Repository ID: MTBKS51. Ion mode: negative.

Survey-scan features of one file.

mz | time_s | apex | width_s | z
529.424 | 1057 | 4.5e1 | 8 | -
405.268 | 1058 | 1.9e2 | 18 | 1
132.869 | 1058 | 5.5e1 | 14 | -
485.285 | 1058 | 4.3e1 | 15 | 1
806.628 | 1061 | 6.2e1 | 6 | -
697.484 | 1062 | 3.1e2 | 5 | 1
113.928 | 1063 | 4.4e1 | 14 | -
144.924 | 1066 | 5.8e1 | 21 | -
791.555 | 1069 | 4.4e1 | 3 | -
334.789 | 1069 | 3.9e2 | 2 | -
104.910 | 1069 | 2.8e2 | 2 | -
114.940 | 1069 | 2.6e2 | 2 | -
695.615 | 1069 | 1.9e2 | 2 | -
157.933 | 1069 | 1.2e2 | 2 | -
180.861 | 1070 | 6.0e2 | 3 | -
178.866 | 1070 | 5.0e2 | 2 | -
182.860 | 1070 | 4.9e2 | 2 | -
136.872 | 1070 | 4.1e2 | 2 | -
138.869 | 1070 | 3.4e2 | 2 | -
172.833 | 1070 | 3.1e2 | 5 | -
184.859 | 1070 | 1.9e2 | 4 | -
324.762 | 1070 | 1.8e2 | 3 | -
140.869 | 1070 | 1.3e2 | 2 | -
145.931 | 1070 | 9.7e1 | 4 | -
168.837 | 1070 | 4.2e2 | 3 | -
174.829 | 1070 | 2.5e2 | 2 | -
102.948 | 1071 | 1.0e2 | 2 | -
115.920 | 1071 | 6.5e1 | 3 | -
765.543 | 1071 | 5.5e1 | 4 | -
158.846 | 1072 | 1.3e2 | 2 | -
241.796 | 1072 | 1.0e2 | 3 | -
161.850 | 1072 | 6.3e1 | 4 | -
164.834 | 1073 | 4.5e2 | 3 | -
201.804 | 1073 | 2.8e2 | 2 | -
166.836 | 1073 | 7.3e1 | 3 | -
162.836 | 1073 | 6.8e2 | 3 | -
176.838 | 1074 | 7.5e1 | 2 | -
128.879 | 1074 | 6.3e1 | 7 | -
141.869 | 1074 | 6.3e1 | 5 | -
143.867 | 1074 | 6.3e1 | 4 | -
163.844 | 1074 | 5.7e1 | 8 | -
125.874 | 1074 | 1.5e2 | 7 | -
127.871 | 1074 | 1.3e2 | 6 | -
126.882 | 1074 | 9.6e1 | 8 | -
179.842 | 1074 | 4.1e1 | 5 | -
253.837 | 1076 | 5.3e1 | 6 | -
170.874 | 1076 | 4.4e1 | 5 | -
297.826 | 1076 | 6.6e1 | 4 | -
218.867 | 1077 | 5.0e1 | 3 | -
566.705 | 1077 | 4.2e1 | 2 | -
560.684 | 1077 | 4.1e1 | 11 | -
145.931 | 1078 | 5.2e1 | 10 | -
180.899 | 1078 | 8.8e1 | 8 | -
136.909 | 1078 | 7.2e1 | 8 | -
174.878 | 1078 | 5.2e1 | 16 | -
334.802 | 1079 | 4.9e1 | 5 | -
352.853 | 1079 | 6.7e1 | 14 | -
218.871 | 1079 | 6.5e1 | 7 | -
307.858 | 1080 | 1.1e2 | 15 | -
262.861 | 1080 | 9.4e1 | 13 | -
615.696 | 1080 | 5.7e1 | 7 | -
217.862 | 1080 | 8.5e1 | 10 | -
453.785 | 1080 | 6.5e1 | 15 | -
525.711 | 1080 | 4.2e1 | 7 | -
190.928 | 1081 | 1.4e2 | 15 | -
146.939 | 1082 | 1.1e2 | 16 | -
263.867 | 1082 | 1.0e2 | 13 | 1
716.638 | 1082 | 4.6e1 | 10 | -
102.949 | 1083 | 1.4e2 | 22 | -
469.780 | 1083 | 5.8e1 | 14 | -
570.708 | 1084 | 8.4e1 | 4 | -
173.872 | 1084 | 8.1e1 | 22 | -
180.901 | 1084 | 4.4e1 | 4 | -
334.795 | 1085 | 4.3e1 | 7 | -
218.867 | 1087 | 5.0e1 | 5 | -
137.009 | 1089 | 4.8e1 | 43 | -
263.865 | 1101 | 4.3e1 | 4 | -
263.871 | 1104 | 4.4e1 | 15 | -
137.012 | 1116 | 4.6e1 | 4 | -
137.009 | 1125 | 5.8e1 | 12 | -
